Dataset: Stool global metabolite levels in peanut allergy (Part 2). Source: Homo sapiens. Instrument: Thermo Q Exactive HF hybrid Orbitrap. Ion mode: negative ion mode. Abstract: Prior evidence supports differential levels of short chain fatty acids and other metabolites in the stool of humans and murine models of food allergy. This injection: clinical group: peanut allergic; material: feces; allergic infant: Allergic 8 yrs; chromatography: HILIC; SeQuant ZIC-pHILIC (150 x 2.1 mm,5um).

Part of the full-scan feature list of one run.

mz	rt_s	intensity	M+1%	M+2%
83.024	3	1.7e5	-	-
224.077	5	4.3e4	-	-
107.015	5	3.9e4	-	-
68.013	5	3.7e4	-	-
181.071	6	1.5e5	-	-
177.040	6	9.6e4	-	-
209.066	6	7.7e4	-	-
194.066	6	7.5e4	-	-
122.032	6	5.8e4	-	-
110.024	6	5.5e4	-	-
157.050	6	5.0e4	-	-
89.223	6	4.6e4	-	-
88.824	6	4.6e4	-	-
163.024	6	3.6e4	-	-
165.040	8	2.0e5	-	-
71.013	8	2.0e5	-	-
143.034	8	1.9e5	-	-
135.065	8	1.9e5	-	-
179.055	8	1.9e5	-	-
122.024	8	1.8e5	-	-
124.001	8	1.8e5	-	-
150.962	8	1.6e5	-	-
112.963	8	1.5e5	-	-
108.045	8	1.3e5	-	-
143.071	8	1.2e5	-	-
148.043	8	1.2e5	-	-
163.061	8	1.2e5	-	-
100.039	8	1.2e5	-	-
171.102	8	1.1e5	-	-
108.006	8	1.1e5	-	-
149.060	8	1.1e5	-	-
281.249	8	1.1e5	-	-
158.082	8	1.1e5	-	-
150.055	8	1.1e5	16	-
80.964	8	1.1e5	-	-
128.071	8	1.0e5	-	-
118.050	8	1.0e5	-	-
112.040	8	9.7e4	-	-
119.034	8	9.7e4	-	-
137.024	8	9.7e4	-	-
199.170	8	9.4e4	-	-
144.045	8	9.3e4	-	-
142.050	8	9.3e4	-	-
108.044	8	8.8e4	-	-
86.024	8	8.3e4	-	-
105.018	8	8.3e4	-	-
199.076	8	8.2e4	-	-
129.091	8	8.0e4	-	-
157.086	8	7.9e4	-	-
165.055	8	7.7e4	-	-
126.055	8	7.7e4	-	-
144.066	8	7.3e4	-	-
112.039	8	7.2e4	-	-
193.072	8	7.2e4	-	-
160.061	8	6.7e4	-	-
239.059	8	6.4e4	-	-
144.102	8	6.4e4	-	-
99.044	8	6.2e4	-	-
74.993	8	6.1e4	-	-
95.024	8	5.9e4	-	-
164.035	8	5.9e4	-	-
113.035	8	5.8e4	-	-
159.066	8	5.6e4	-	-
127.051	8	5.6e4	-	-
154.087	8	5.6e4	-	-
250.145	8	5.6e4	-	-
99.044	8	5.4e4	-	-
151.051	8	5.4e4	-	-
162.055	8	5.3e4	-	-
227.201	8	5.3e4	-	-
123.988	8	5.2e4	-	-
169.061	8	5.2e4	-	-
99.008	8	5.1e4	-	-
109.029	8	5.1e4	-	-
138.055	8	5.0e4	-	-
168.066	8	4.9e4	-	-
137.035	8	4.9e4	-	-
191.082	8	4.7e4	-	-
165.066	8	4.4e4	-	-
133.050	8	4.4e4	-	-
149.045	8	4.3e4	-	-
170.082	8	4.3e4	-	-
156.066	8	4.3e4	-	-
85.999	8	4.2e4	-	-
201.112	8	4.2e4	-	-
185.093	8	4.1e4	-	-
140.985	8	4.1e4	-	-
225.061	8	4.0e4	-	-
301.238	8	4.0e4	-	-
202.072	8	3.9e4	-	-
206.066	8	3.8e4	-	-
159.102	8	3.8e4	-	-
205.035	8	3.7e4	-	-
180.066	8	3.7e4	-	-
167.082	8	3.6e4	-	-
171.138	9	2.2e5	-	-
146.024	9	1.7e5	-	-
74.024	9	1.5e5	-	-
151.040	9	1.4e5	-	-
233.155	9	1.2e5	11	-
256.236	9	5.8e4	-	-
171.019	9	5.6e4	-	-
117.074	9	5.2e4	-	-
133.086	9	4.3e4	-	-
129.091	10	7.8e4	-	-
113.007	10	4.9e4	-	-
136.039	10	4.7e4	-	-
94.029	10	3.7e4	-	-
150.001	10	3.3e4	-	-
122.024	12	9.5e4	-	-
100.039	12	4.7e4	-	-
144.066	12	4.7e4	-	-
103.998	12	3.4e4	-	-
92.006	14	4.3e4	-	-
116.928	15	1.6e5	-	-
86.024	15	4.7e4	-	-
114.935	15	3.8e4	-	-
194.905	15	3.7e4	-	-
121.040	15	3.5e4	-	-
115.039	17	1.4e5	-	-
113.024	17	4.8e4	-	-
135.066	17	4.4e4	-	-
89.009	18	1.7e5	-	-
109.040	18	6.2e4	-	-
116.928	19	8.7e4	-	-
124.040	19	7.9e4	-	-
93.018	19	3.3e4	-	-
128.035	20	6.7e4	-	-
110.024	20	3.6e4	-	-
83.024	22	4.7e4	-	-
103.998	22	3.7e4	-	-
68.995	22	3.6e4	-	-
103.998	25	3.7e4	-	-
89.009	27	1.0e5	-	-
114.935	28	4.0e4	-	-
234.169	29	1.5e5	-	-
129.091	29	4.0e4	-	-
105.935	29	3.3e4	-	-
109.040	31	4.5e4	-	-
171.138	34	8.6e4	13	-
93.018	34	3.5e4	-	-
85.028	36	4.2e4	-	-
116.928	37	4.5e4	-	-
114.935	38	4.0e4	-	-
80.964	40	3.7e4	-	-
123.901	43	3.4e4	-	-
114.935	45	4.2e4	-	-
105.935	45	4.1e4	-	-
116.928	45	3.5e4	-	-
101.980	45	3.5e4	-	-
107.035	46	3.3e4	-	-
95.979	51	3.3e4	-	-
101.023	52	1.3e5	-	-
129.091	52	3.3e4	-	-
89.008	54	5.3e4	-	-
114.935	60	4.3e4	-	-
93.018	63	3.5e4	-	-
105.935	63	3.4e4	-	-
115.039	64	3.9e4	-	-
116.928	65	3.5e4	-	-
89.038	67	4.3e4	-	-
114.935	67	4.2e4	-	-
93.018	67	3.7e4	-	-
92.024	69	3.3e4	8	-
89.009	72	4.2e4	-	-
85.028	72	3.9e4	-	-
115.039	72	3.6e4	-	-
109.040	75	4.7e4	-	-
105.935	76	4.2e4	-	-
95.979	76	4.0e4	-	-
89.038	80	3.6e4	-	-
114.935	83	4.0e4	-	-
93.018	83	3.8e4	-	-
90.027	84	6.7e4	-	-
115.039	84	3.6e4	-	-
114.055	87	3.4e4	-	-
109.040	88	4.0e4	-	-
114.935	91	5.2e4	-	-
129.091	91	3.4e4	-	-
101.980	94	3.7e4	-	-
115.039	94	3.3e4	-	-
93.018	95	3.6e4	-	-
114.935	100	4.6e4	-	-
105.935	100	3.8e4	-	-
162.960	102	1.3e5	-	-
400.868	103	7.8e4	-	-
169.098	103	4.9e4	11	-
98.966	108	4.5e4	-	-
129.091	110	3.7e4	-	-
89.008	111	4.1e4	-	-
93.018	112	4.6e4	-	-
123.901	112	4.3e4	-	-
109.040	118	4.2e4	-	-
92.024	119	3.3e4	-	-
105.935	122	3.9e4	-	-
103.998	123	6.1e4	-	-
93.000	123	4.2e4	-	-
114.935	124	5.4e4	-	-
98.966	124	3.9e4	-	-
129.091	124	3.3e4	-	-
89.008	125	3.7e4	-	-
92.021	127	8.3e4	-	-
334.896	127	8.0e4	-	-
105.935	129	4.1e4	-	-
89.038	129	4.0e4	-	-
123.901	131	4.1e4	-	-
98.966	132	4.1e4	-	-
89.008	136	3.9e4	-	-
74.993	139	3.7e4	-	-
123.901	140	3.5e4	-	-
115.039	140	3.3e4	-	-
184.967	141	1.3e5	-	-
101.023	141	6.8e4	-	-
87.008	141	5.6e4	-	-
125.035	141	4.0e4	-	-
294.903	143	1.2e5	-	-
114.935	143	4.4e4	-	-
89.039	143	3.9e4	-	-
93.018	143	3.8e4	-	-
272.922	144	6.0e4	-	-
93.000	144	4.9e4	-	-
172.957	144	4.4e4	-	-
90.970	149	9.9e4	-	-
103.998	149	5.8e4	-	-
74.993	149	4.8e4	-	-
105.935	149	3.9e4	-	-
80.011	152	8.4e4	-	-
220.178	153	1.3e5	-	-
74.990	153	6.7e4	-	-
123.901	154	4.0e4	-	-
588.467	157	5.6e4	44	-
467.320	160	8.9e4	32	-
89.008	160	3.7e4	-	-
425.364	161	2.1e5	27	-
451.379	161	1.6e5	31	-
278.225	161	1.0e5	-	-
467.410	161	6.6e4	31	-
125.035	161	5.4e4	-	-
411.348	161	4.5e4	-	-
481.426	161	4.1e4	28	-
98.966	161	3.8e4	-	-
237.124	161	3.7e4	-	-
493.336	161	3.7e4	31	-
639.495	161	3.5e4	39	-
439.379	163	1.7e5	-	-
89.038	163	4.2e4	-	-
655.530	163	3.8e4	-	-
673.541	163	3.8e4	37	-
653.512	163	3.3e4	-	-
527.304	165	6.6e4	-	-
310.135	165	5.9e4	-	-
295.129	165	4.6e4	-	-
397.332	165	4.2e4	-	-
163.061	165	3.4e4	-	-
288.121	167	1.4e5	29	-
295.111	167	1.3e5	-	-
323.169	167	8.6e4	-	-
537.326	167	8.5e4	-	-
293.132	167	8.5e4	26	-
109.040	167	8.3e4	-	-
314.119	167	8.2e4	-	-
239.059	167	7.9e4	-	-
309.127	167	7.5e4	-	-
183.010	167	6.1e4	-	-
307.264	167	6.0e4	-	-
311.070	167	5.9e4	-	-
107.035	167	5.4e4	-	-
313.079	167	4.8e4	-	-
266.109	167	4.8e4	-	-
331.140	167	4.6e4	-	-
539.340	167	4.6e4	-	-
159.066	167	4.4e4	-	-
337.205	167	4.2e4	-	-
511.309	167	4.1e4	-	-
337.185	167	4.0e4	-	-
283.178	167	3.9e4	-	-
287.230	167	3.6e4	-	-
309.280	168	1.9e5	21	-
497.258	168	1.6e5	32	-
387.221	168	1.5e5	-	-
401.236	168	1.3e5	-	-
467.278	168	1.1e5	-	-
443.247	168	1.1e5	-	-
295.264	168	9.4e4	-	-
321.174	168	9.1e4	-	-
541.321	168	9.0e4	-	-
317.143	168	8.6e4	-	-
309.135	168	8.4e4	-	-
123.901	168	8.0e4	-	-
235.135	168	6.0e4	-	-
413.236	168	5.4e4	-	-
289.130	168	5.2e4	-	-
96.226	168	4.7e4	-	-
249.123	168	4.0e4	-	-
286.223	168	3.3e4	-	-
269.249	170	2.2e5	26	-
301.129	170	1.7e5	41	-
483.242	170	1.6e5	30	-
553.320	170	1.3e5	-	-
309.152	170	1.3e5	-	-
509.258	170	1.2e5	-	-
283.137	170	1.2e5	-	-
493.293	170	1.2e5	-	-
373.169	170	1.1e5	-	-
287.114	170	9.2e4	-	-
359.153	170	6.1e4	-	-
242.115	170	6.0e4	-	-
95.979	170	5.5e4	-	-
322.117	170	5.4e4	-	-
107.879	170	5.4e4	-	-
539.306	170	5.4e4	-	-
311.267	170	5.1e4	-	-
385.205	172	2.0e5	28	-
375.217	172	2.0e5	-	-
299.352	172	2.0e5	-	-
495.278	172	1.5e5	-	-
399.221	172	1.5e5	-	-
255.306	172	1.4e5	-	-
268.204	172	1.4e5	-	-
377.233	172	1.3e5	-	-
373.205	172	1.2e5	-	-
321.242	172	9.3e4	-	-
245.085	172	9.1e4	-	-
499.310	172	8.3e4	-	-
116.071	172	8.2e4	-	-
262.141	172	8.1e4	-	-
509.385	172	7.7e4	-	-
277.165	172	7.7e4	-	-
295.137	172	7.5e4	-	-
509.289	172	6.9e4	-	-
555.336	172	6.7e4	-	-
415.251	172	6.3e4	-	-
265.683	172	6.0e4	-	-
549.344	172	5.8e4	-	-
569.316	172	5.7e4	-	-
297.336	172	5.2e4	-	-
353.269	172	5.2e4	-	-
86.367	172	4.7e4	-	-
239.085	174	2.1e5	-	-
513.289	174	1.9e5	32	-
427.180	174	1.8e5	45	-
230.160	174	1.6e5	-	-
253.682	174	1.6e5	-	-
246.093	174	1.6e5	-	-
277.146	174	1.6e5	-	-
240.093	174	1.3e5	-	-
433.296	174	1.3e5	-	-
244.176	174	1.3e5	22	-
511.273	174	1.1e5	-	-
325.238	174	9.8e4	-	-
374.244	174	9.7e4	-	-
255.098	174	9.5e4	-	-
309.145	174	9.1e4	-	-
491.338	174	9.0e4	-	-
218.159	174	8.4e4	-	-
285.244	174	8.2e4	-	-
431.248	174	7.8e4	-	-
365.270	174	7.5e4	-	-
252.093	174	7.4e4	-	-
301.166	174	7.2e4	-	-
215.120	174	7.0e4	-	-
597.310	174	6.0e4	-	-
326.306	174	6.0e4	-	-
221.120	174	5.6e4	-	-
309.207	175	2.2e5	-	-
239.201	175	2.0e5	-	-
383.153	175	1.9e5	-	-
403.216	175	1.7e5	-	-
355.264	175	1.5e5	-	-
417.231	175	1.4e5	-	-
256.141	175	1.4e5	-	-
225.186	175	1.3e5	-	-
369.264	175	1.3e5	-	-
115.075	175	1.2e5	-	-
194.094	175	1.2e5	-	-
248.143	175	1.1e5	-	-
216.144	175	1.1e5	-	-
199.220	175	1.0e5	-	-
266.144	175	1.0e5	-	-
403.285	175	1.0e5	-	-
257.212	175	9.8e4	-	-
231.168	175	9.6e4	-	-
383.190	175	9.5e4	-	-
229.117	175	8.1e4	-	-
114.935	175	7.7e4	-	-
379.249	175	7.6e4	-	-
293.103	175	7.4e4	-	-
551.395	175	6.0e4	-	-
315.218	175	5.8e4	-	-
241.181	177	2.2e5	-	-
233.085	177	2.1e5	-	-
415.216	177	1.9e5	-	-
369.174	177	1.7e5	15	-
274.186	177	1.6e5	-	-
208.112	177	1.6e5	-	-
357.280	177	1.5e5	-	-
299.355	177	1.5e5	-	-
389.198	177	1.5e5	-	-
371.190	177	1.3e5	-	-
507.369	177	1.3e5	54	-
